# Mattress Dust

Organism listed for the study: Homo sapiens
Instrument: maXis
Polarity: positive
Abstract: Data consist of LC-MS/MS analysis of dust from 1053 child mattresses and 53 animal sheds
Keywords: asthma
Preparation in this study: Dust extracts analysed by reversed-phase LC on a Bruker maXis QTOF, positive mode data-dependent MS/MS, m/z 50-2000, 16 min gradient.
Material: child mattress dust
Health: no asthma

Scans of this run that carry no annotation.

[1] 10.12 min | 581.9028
333.1920 14
311.2970 11
284.2670 22
283.2615 100
188.1035 14
177.1106 15
166.0895 14
133.0876 24

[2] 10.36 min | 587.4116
587.4105 100
585.3948 12

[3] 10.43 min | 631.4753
631.4748 100
628.4032 6
627.9040 5

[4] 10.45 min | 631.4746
631.4758 100
628.3934 4

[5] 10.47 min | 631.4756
631.4733 100
628.9027 8
133.0849 6

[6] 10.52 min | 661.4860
661.4860 100
659.4587 3

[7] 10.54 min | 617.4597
617.4604 100
615.4501 2

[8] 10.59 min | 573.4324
573.4323 100
571.4186 1

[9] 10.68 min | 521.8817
311.2919 100

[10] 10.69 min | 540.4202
540.4208 100
539.3908 60

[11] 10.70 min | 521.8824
173.1547 100
133.0875 90

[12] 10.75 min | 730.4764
730.4758 100
728.4753 5
377.2092 6
221.1380 5
177.1132 7
166.0928 5
133.0859 6

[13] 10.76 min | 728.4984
728.4968 76
377.2144 77
289.1647 66
232.1309 77
177.1108 76
166.0912 90
144.0799 75
133.0902 100

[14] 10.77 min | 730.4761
730.4738 100
728.5032 7
420.2259 6
377.2173 5
333.1871 5
188.1080 7
177.1138 11
166.0901 7
144.0764 11
133.0900 8

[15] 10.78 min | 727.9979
254.1394 49
210.1122 50
166.0912 87
155.0989 59
144.0729 57
133.0880 100

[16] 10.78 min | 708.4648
708.4615 100
421.2401 4
377.2099 4
210.1175 6
188.1019 5
177.1081 7
166.0917 10
133.0876 10

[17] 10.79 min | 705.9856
703.4954 27
377.2139 35
375.2019 24
289.1687 24
287.1473 28
221.1348 58
210.1141 68
188.1014 26
177.1166 62
166.0893 52
144.0787 73
133.0874 100

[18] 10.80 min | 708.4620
708.4609 100
463.2544 3
421.2323 3
309.1951 3
232.1243 5
210.1147 3
188.1046 3
177.1116 4
166.0876 3
144.0778 9
133.0860 5

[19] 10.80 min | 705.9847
703.4822 50
427.3009 48
377.2146 77
333.1879 79
232.1303 62
188.1012 87
177.1124 79
166.0898 52
144.0786 89
133.0892 100

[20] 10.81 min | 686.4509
686.4489 100
684.4428 4
199.0905 3
177.1111 6
166.0876 6
144.0768 4
133.0867 6

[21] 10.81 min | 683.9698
455.3217 33
421.2395 37
419.2230 64
377.2129 57
221.1393 42
188.1012 59
177.1124 76
166.0891 79
155.0986 33
144.0773 94
133.0882 100

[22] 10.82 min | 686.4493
686.4487 100
378.2253 2
377.2125 3
333.1917 2
222.1413 3
221.1353 2
188.1003 3
177.1133 2
166.0909 2
144.0769 8
133.0870 5

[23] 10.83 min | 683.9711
421.2370 34
419.2284 32
377.2231 68
333.1833 35
265.1651 57
232.1306 32
221.1355 50
210.1176 45
188.1002 48
178.1125 29
177.1126 57
166.0907 56
155.0984 29
144.0776 51
133.0857 100

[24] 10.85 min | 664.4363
664.4365 100
377.2171 4
333.1853 2
221.1345 2
188.1044 4
177.1127 4
144.0755 5
133.0843 6

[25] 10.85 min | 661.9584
659.4656 43
657.3760 23
515.3501 18
499.3646 24
485.3500 15
471.3190 17
421.2397 25
377.2220 20
375.1946 14
333.1849 18
289.1669 15
221.1380 20
210.1128 16
188.1035 35
177.1135 59
166.0884 17
144.0783 100
133.0871 69

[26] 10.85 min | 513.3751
513.3751 100
511.3938 5

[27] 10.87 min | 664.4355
664.4361 100
377.2151 4
166.0918 5
133.0835 3

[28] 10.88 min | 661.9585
659.4698 100
333.1857 26
221.1350 17
177.1115 19
166.0887 38
144.0765 29
133.0872 24

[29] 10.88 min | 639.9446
613.3389 24
499.3562 30
421.2393 42
377.2134 43
333.1844 46
289.1656 24
221.1388 47
210.1205 33
188.1029 80
177.1115 86
166.0903 34
144.0782 100
133.0872 98
124.0810 31
117.0911 24

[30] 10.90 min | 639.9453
499.3660 27
457.3119 25
421.2366 31
377.2152 28
341.3403 29
333.1871 30
265.1681 33
221.1371 32
188.1023 29
177.1130 100
166.0901 56
155.0987 27
144.0772 52
133.0848 94

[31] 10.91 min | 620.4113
620.4100 100
617.4440 4
421.2398 3
378.2217 3
375.1985 3
333.1893 5
289.1639 4
210.1165 5
188.1024 3
177.1147 8
166.0866 6
144.0782 3
133.0848 5

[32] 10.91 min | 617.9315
615.4410 100
613.3445 8
525.2940 12
507.2680 12
499.3498 8
421.2383 18
377.2123 13
333.1920 8
331.1705 8
221.1381 8
188.1014 12
177.1110 33
166.0905 20
144.0749 23
133.0865 27

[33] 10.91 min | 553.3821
553.3796 100
551.6334 16
550.6254 15

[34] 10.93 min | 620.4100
620.4100 100
613.3517 4
569.3091 2
551.3102 2
501.3555 2
421.2484 2
375.1944 2
289.1647 2
221.1425 2
188.1034 3
177.1109 4
166.0902 4
144.0766 5
133.0871 3

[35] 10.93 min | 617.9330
615.4434 74
613.3372 35
377.2126 54
243.1202 28
177.1130 35
166.0903 43
144.0800 38
133.0879 100

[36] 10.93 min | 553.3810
553.3811 100
551.6341 8
550.6267 7

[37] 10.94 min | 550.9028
429.2896 30
371.2388 29
311.2152 38
173.1545 100

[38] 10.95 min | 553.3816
553.3816 100
551.6344 6
550.6295 5

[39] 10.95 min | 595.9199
499.3655 45
377.2105 90
221.1337 38
188.1014 38
177.1125 100
166.0891 55
144.0771 97
133.0864 77

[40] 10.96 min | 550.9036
173.1516 78
115.1124 100
